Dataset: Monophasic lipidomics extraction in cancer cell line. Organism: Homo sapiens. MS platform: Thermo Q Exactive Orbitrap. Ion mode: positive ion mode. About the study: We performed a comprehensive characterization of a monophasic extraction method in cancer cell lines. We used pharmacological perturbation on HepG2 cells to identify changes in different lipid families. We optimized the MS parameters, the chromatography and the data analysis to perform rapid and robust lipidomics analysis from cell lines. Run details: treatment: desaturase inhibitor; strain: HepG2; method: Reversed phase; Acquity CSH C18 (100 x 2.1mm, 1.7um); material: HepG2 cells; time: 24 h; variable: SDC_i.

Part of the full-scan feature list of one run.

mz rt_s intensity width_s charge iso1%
1090.7561 331 2.5e5 3 1 75
810.5292 332 4.0e5 11 1 49
815.4846 332 2.5e5 11 1 51
776.5806 332 3.2e5 4 1 46
536.4447 333 1.9e5 5 1 36
564.4399 333 3.0e5 5 1 36
335.9924 334 3.0e5 281 - -
1004.6475 334 2.6e5 6 1 59
673.5289 335 2.2e6 5 1 40
650.4766 335 1.7e6 6 1 39
419.3161 338 6.2e5 69 - -
496.8070 338 6.1e5 153 - -
502.8254 338 4.7e5 145 - -
376.8490 338 3.4e5 212 - -
622.7844 338 3.0e5 133 - -
736.7281 338 2.8e5 133 - -
506.4212 338 2.6e5 78 - -
458.8616 340 2.6e5 183 - -
566.4555 342 8.1e5 5 1 33
382.8662 343 1.6e6 218 - -
262.9072 343 1.2e6 220 - -
932.6824 343 2.4e5 197 - -
454.4262 343 6.3e5 93 1 32
714.7459 343 3.6e5 198 - -
541.5312 343 2.5e5 98 - -
600.8028 344 6.1e5 205 - -
862.5606 347 1.8e6 3 1 52
867.5158 347 1.0e6 4 1 56
955.5704 347 6.3e5 3 1 64
649.5289 347 6.0e5 5 1 39
1004.7197 347 5.4e5 4 1 67
939.5964 347 4.4e5 3 1 61
1018.7358 347 3.3e5 3 1 76
948.6522 347 2.1e5 198 - -
522.3929 348 2.8e5 5 1 37
363.2897 348 1.9e5 4 1 25
1155.7020 349 3.1e5 4 1 64
382.3237 352 3.5e5 5 - -
836.5449 353 3.2e5 10 1 54
841.5003 353 2.0e5 9 1 52
